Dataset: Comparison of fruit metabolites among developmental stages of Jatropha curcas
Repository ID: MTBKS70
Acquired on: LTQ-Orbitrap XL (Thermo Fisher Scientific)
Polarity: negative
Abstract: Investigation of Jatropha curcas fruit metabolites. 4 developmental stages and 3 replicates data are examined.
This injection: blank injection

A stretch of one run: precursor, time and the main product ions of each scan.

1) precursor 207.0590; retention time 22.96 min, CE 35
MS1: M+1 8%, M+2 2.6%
-----
73.964 / 0.36
147.060 / 0.02
161.117 / 0.44
163.095 / 0.14
173.114 / 1.00
179.014 / 0.03
189.206 / 0.13
-----

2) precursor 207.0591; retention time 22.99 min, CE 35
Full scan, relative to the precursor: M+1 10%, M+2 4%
-----
74.051 / 0.44
83.887 / 0.02
161.094 / 0.40
163.033 / 0.11
164.005 / 0.03
165.098 / 0.02
173.107 / 1.00
179.136 / 0.02
189.118 / 0.12
-----

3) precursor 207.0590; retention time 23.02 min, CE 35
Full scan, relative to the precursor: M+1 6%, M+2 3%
-----
74.088 / 0.44
83.931 / 0.02
134.128 / 0.02
161.041 / 0.41
162.970 / 0.12
164.153 / 0.03
173.084 / 1.00
189.121 / 0.10
-----

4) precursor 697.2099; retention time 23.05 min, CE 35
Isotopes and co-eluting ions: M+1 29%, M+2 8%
-----
207.176 / 0.84
304.164 / 0.60
347.401 / 0.27
348.050 / 1.00
424.778 / 0.07
464.135 / 0.08
541.220 / 0.08
593.095 / 0.23
619.258 / 0.30
652.790 / 0.10
-----

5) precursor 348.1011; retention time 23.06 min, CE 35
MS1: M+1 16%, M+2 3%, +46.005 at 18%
-----
207.057 / 1.00
304.102 / 0.85
-----

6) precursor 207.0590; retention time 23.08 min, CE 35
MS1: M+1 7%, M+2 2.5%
-----
73.955 / 0.43
134.106 / 0.05
161.034 / 0.46
162.919 / 0.17
173.120 / 1.00
189.052 / 0.12
-----

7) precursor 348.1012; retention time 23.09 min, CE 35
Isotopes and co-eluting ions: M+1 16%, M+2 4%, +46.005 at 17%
-----
207.075 / 1.00
304.101 / 0.78
-----

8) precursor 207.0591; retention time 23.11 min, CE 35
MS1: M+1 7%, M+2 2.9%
-----
74.005 / 0.37
83.997 / 0.03
134.064 / 0.02
161.006 / 0.49
162.958 / 0.13
173.118 / 1.00
188.980 / 0.17
-----

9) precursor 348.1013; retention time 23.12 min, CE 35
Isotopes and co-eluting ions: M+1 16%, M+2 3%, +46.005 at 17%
-----
207.087 / 1.00
304.046 / 0.81
-----

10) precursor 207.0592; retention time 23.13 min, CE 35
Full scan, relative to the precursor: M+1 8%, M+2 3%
-----
74.002 / 0.43
134.158 / 0.03
161.041 / 0.48
163.075 / 0.15
173.117 / 1.00
189.149 / 0.09
-----

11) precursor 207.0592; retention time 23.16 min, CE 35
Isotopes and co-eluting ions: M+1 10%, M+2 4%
-----
74.060 / 0.49
84.034 / 0.03
134.106 / 0.03
161.069 / 0.40
163.031 / 0.11
173.126 / 1.00
189.078 / 0.09
-----

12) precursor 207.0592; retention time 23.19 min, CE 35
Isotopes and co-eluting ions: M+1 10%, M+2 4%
-----
74.053 / 0.43
134.158 / 0.02
161.106 / 0.38
163.094 / 0.12
173.135 / 1.00
189.113 / 0.07
-----

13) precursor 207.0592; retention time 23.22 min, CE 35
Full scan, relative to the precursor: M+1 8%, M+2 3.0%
-----
72.028 / 0.04
73.999 / 0.40
134.081 / 0.04
161.038 / 0.46
163.099 / 0.15
173.124 / 1.00
189.135 / 0.09
-----

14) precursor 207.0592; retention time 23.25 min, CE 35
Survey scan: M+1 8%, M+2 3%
-----
74.062 / 0.40
134.122 / 0.02
161.032 / 0.45
163.037 / 0.14
164.173 / 0.03
173.127 / 1.00
188.986 / 0.08
-----

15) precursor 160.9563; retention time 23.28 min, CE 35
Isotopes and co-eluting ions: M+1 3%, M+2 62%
-----
59.071 / 0.07
85.091 / 0.18
87.043 / 0.05
89.051 / 0.18
97.013 / 0.23
113.012 / 0.04
125.062 / 1.00
131.021 / 0.46
132.885 / 0.08
143.126 / 0.12
-----

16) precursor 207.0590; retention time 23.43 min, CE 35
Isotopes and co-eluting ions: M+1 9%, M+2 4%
-----
73.978 / 0.35
161.023 / 0.43
163.120 / 0.12
173.112 / 1.00
189.075 / 0.09
-----

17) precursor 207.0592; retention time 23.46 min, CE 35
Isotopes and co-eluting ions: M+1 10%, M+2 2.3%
-----
72.077 / 0.03
74.045 / 0.41
84.045 / 0.02
161.001 / 0.46
163.081 / 0.11
173.061 / 1.00
189.165 / 0.08
-----

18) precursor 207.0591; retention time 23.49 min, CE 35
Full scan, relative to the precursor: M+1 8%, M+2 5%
-----
74.053 / 0.52
134.084 / 0.05
161.017 / 0.52
163.003 / 0.11
173.140 / 1.00
189.176 / 0.06
-----

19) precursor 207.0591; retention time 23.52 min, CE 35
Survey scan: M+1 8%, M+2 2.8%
-----
72.057 / 0.02
74.011 / 0.33
84.045 / 0.03
161.048 / 0.48
163.043 / 0.10
164.118 / 0.03
173.104 / 1.00
189.042 / 0.10
-----

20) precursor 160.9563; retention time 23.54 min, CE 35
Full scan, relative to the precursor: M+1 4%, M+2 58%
-----
73.072 / 0.06
89.034 / 0.18
97.076 / 0.23
99.047 / 0.11
101.019 / 0.05
113.002 / 0.07
116.970 / 0.06
125.019 / 1.00
131.021 / 0.39
143.089 / 0.17
-----

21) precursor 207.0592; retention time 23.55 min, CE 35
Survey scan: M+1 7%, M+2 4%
-----
74.070 / 0.40
161.099 / 0.37
163.019 / 0.10
164.163 / 0.02
173.104 / 1.00
189.160 / 0.07
-----

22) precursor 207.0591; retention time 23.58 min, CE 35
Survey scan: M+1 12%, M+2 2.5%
-----
74.027 / 0.37
83.884 / 0.02
134.090 / 0.03
161.082 / 0.47
163.061 / 0.09
173.005 / 1.00
189.068 / 0.07
-----

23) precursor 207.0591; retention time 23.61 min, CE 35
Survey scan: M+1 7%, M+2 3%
-----
72.051 / 0.02
73.950 / 0.35
150.187 / 0.02
161.118 / 0.47
163.084 / 0.14
173.041 / 1.00
188.979 / 0.10
-----

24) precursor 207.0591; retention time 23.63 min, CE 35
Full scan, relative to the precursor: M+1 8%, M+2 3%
-----
83.982 / 0.03
134.067 / 0.03
161.012 / 0.34
163.002 / 0.07
173.123 / 1.00
189.153 / 0.08
-----

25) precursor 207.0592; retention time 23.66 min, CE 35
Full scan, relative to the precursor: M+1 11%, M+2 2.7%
-----
74.015 / 0.41
161.134 / 0.33
163.017 / 0.13
164.129 / 0.02
173.053 / 1.00
189.054 / 0.11
-----

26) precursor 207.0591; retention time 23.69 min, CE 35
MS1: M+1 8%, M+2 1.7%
-----
74.018 / 0.47
134.112 / 0.02
161.085 / 0.60
163.059 / 0.14
173.044 / 1.00
189.089 / 0.08
-----

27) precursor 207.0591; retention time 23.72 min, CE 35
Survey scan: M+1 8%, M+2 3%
-----
72.097 / 0.03
74.086 / 0.33
161.002 / 0.51
163.047 / 0.10
173.063 / 1.00
189.049 / 0.08
-----

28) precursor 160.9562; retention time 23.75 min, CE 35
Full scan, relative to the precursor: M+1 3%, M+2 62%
-----
71.016 / 0.05
84.988 / 0.12
89.088 / 0.24
97.100 / 0.24
99.074 / 0.05
101.091 / 0.05
113.023 / 0.04
124.992 / 1.00
131.066 / 0.51
143.054 / 0.13
-----

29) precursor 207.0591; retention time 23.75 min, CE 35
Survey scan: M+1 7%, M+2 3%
-----
74.080 / 0.44
84.072 / 0.03
161.121 / 0.56
163.056 / 0.12
164.170 / 0.03
173.113 / 1.00
179.153 / 0.02
189.028 / 0.11
-----

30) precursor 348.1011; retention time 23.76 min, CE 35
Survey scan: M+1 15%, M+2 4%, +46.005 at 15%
-----
207.134 / 1.00
304.152 / 0.82
-----

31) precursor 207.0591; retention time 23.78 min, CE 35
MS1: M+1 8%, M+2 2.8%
-----
73.997 / 0.38
161.040 / 0.46
163.048 / 0.10
173.028 / 1.00
189.020 / 0.12
-----

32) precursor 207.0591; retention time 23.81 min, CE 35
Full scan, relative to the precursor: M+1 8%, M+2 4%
-----
74.055 / 0.37
134.157 / 0.04
161.125 / 0.38
163.069 / 0.11
173.063 / 1.00
189.150 / 0.10
-----

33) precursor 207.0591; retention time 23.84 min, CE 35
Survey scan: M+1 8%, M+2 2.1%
-----
74.031 / 0.28
84.076 / 0.03
134.012 / 0.03
161.060 / 0.36
163.043 / 0.14
173.126 / 1.00
189.106 / 0.07
-----

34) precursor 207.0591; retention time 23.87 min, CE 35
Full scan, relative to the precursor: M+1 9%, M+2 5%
-----
74.002 / 0.44
84.058 / 0.03
161.067 / 0.38
163.041 / 0.12
173.137 / 1.00
189.120 / 0.11
-----

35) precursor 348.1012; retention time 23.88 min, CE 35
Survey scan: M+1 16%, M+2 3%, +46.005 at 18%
-----
207.019 / 1.00
304.051 / 0.82
-----

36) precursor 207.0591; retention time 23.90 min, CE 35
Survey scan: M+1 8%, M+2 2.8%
-----
71.949 / 0.02
74.047 / 0.42
133.977 / 0.04
161.095 / 0.48
163.111 / 0.10
173.045 / 1.00
180.118 / 0.02
189.078 / 0.08
-----

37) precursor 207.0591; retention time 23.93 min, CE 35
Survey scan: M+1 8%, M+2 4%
-----
73.997 / 0.45
84.106 / 0.03
134.023 / 0.04
161.069 / 0.49
163.038 / 0.07
173.116 / 1.00
189.041 / 0.13
-----

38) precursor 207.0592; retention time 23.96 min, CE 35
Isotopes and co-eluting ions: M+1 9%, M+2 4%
-----
72.071 / 0.02
73.994 / 0.34
84.018 / 0.03
161.109 / 0.49
163.025 / 0.11
173.123 / 1.00
178.876 / 0.02
180.216 / 0.03
189.109 / 0.12
-----

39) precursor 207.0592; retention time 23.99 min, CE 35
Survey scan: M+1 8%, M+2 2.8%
-----
74.043 / 0.44
84.052 / 0.05
134.149 / 0.03
161.128 / 0.38
163.053 / 0.13
173.108 / 1.00
179.021 / 0.02
188.954 / 0.13
-----

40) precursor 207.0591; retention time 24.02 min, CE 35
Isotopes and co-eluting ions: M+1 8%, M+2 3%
-----
74.009 / 0.41
84.002 / 0.02
161.141 / 0.49
163.067 / 0.11
173.120 / 1.00
189.036 / 0.14
-----

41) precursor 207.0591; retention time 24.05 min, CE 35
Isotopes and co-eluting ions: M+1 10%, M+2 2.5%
-----
73.975 / 0.44
84.059 / 0.03
134.146 / 0.02
161.126 / 0.60
162.985 / 0.10
173.030 / 1.00
189.081 / 0.10
-----

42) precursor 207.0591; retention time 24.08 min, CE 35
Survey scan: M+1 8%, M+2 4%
-----
74.008 / 0.47
161.108 / 0.44
163.124 / 0.09
173.034 / 1.00
189.187 / 0.11
-----

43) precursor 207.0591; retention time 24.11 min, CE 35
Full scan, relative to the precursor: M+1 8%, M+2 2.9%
-----
74.101 / 0.39
161.116 / 0.52
163.045 / 0.09
164.040 / 0.04
173.101 / 1.00
189.131 / 0.10
-----

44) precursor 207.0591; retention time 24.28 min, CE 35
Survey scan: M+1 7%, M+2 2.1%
-----
71.973 / 0.04
74.017 / 0.33
160.989 / 0.54
162.978 / 0.09
173.054 / 1.00
189.098 / 0.07
-----

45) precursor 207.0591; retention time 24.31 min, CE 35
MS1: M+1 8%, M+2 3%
-----
73.994 / 0.44
84.045 / 0.02
161.103 / 0.50
163.003 / 0.11
173.078 / 1.00
189.037 / 0.06
-----

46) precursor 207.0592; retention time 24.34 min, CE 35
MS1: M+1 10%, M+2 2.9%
-----
73.992 / 0.30
84.004 / 0.03
161.026 / 0.58
163.007 / 0.11
164.011 / 0.03
173.035 / 1.00
189.133 / 0.10
-----

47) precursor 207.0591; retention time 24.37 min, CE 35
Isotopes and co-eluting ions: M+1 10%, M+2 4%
-----
134.068 / 0.03
161.114 / 0.49
162.944 / 0.13
173.048 / 1.00
189.107 / 0.10
-----

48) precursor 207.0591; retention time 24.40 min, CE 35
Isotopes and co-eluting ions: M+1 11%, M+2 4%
-----
71.941 / 0.02
73.991 / 0.32
161.068 / 0.48
163.053 / 0.08
173.099 / 1.00
189.128 / 0.10
-----

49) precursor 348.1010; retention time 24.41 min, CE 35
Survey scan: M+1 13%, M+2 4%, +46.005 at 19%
-----
207.050 / 1.00
304.031 / 0.80
-----

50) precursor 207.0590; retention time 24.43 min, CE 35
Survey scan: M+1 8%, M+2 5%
-----
74.087 / 0.43
134.123 / 0.03
161.107 / 0.37
163.031 / 0.13
173.125 / 1.00
189.096 / 0.09
-----

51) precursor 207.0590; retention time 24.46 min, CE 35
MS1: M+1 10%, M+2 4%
-----
72.047 / 0.02
74.058 / 0.46
134.066 / 0.04
161.032 / 0.54
163.049 / 0.11
164.159 / 0.03
173.168 / 1.00
189.012 / 0.10
-----

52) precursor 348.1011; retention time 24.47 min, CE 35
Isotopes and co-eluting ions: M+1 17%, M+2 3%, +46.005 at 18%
-----
207.082 / 1.00
304.046 / 0.85
-----

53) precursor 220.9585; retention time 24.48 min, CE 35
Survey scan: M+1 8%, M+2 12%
-----
162.979 / 1.00
177.078 / 0.03
-----

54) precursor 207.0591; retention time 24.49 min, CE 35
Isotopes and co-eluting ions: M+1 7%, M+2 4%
-----
74.054 / 0.42
161.048 / 0.49
163.045 / 0.09
173.123 / 1.00
189.144 / 0.09
-----

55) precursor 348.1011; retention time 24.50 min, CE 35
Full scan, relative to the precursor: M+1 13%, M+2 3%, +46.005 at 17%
-----
207.124 / 1.00
304.027 / 0.83
-----

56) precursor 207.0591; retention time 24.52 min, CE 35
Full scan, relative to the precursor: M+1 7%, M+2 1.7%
-----
74.069 / 0.39
84.038 / 0.03
134.151 / 0.05
161.105 / 0.58
163.037 / 0.15
173.144 / 1.00
189.114 / 0.07
-----

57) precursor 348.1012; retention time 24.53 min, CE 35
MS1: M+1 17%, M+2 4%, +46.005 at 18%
-----
207.080 / 1.00
304.132 / 0.85
-----

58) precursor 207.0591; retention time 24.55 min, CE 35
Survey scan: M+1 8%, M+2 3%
-----
74.054 / 0.46
134.006 / 0.03
161.006 / 0.41
163.035 / 0.11
164.005 / 0.03
173.163 / 1.00
189.094 / 0.08
-----

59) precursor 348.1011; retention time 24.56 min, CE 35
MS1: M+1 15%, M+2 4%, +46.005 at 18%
-----
207.026 / 1.00
304.136 / 0.82
-----

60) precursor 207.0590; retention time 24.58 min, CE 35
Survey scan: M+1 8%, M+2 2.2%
-----
74.018 / 0.47
134.108 / 0.02
161.065 / 0.44
163.005 / 0.15
173.093 / 1.00
189.136 / 0.11
-----
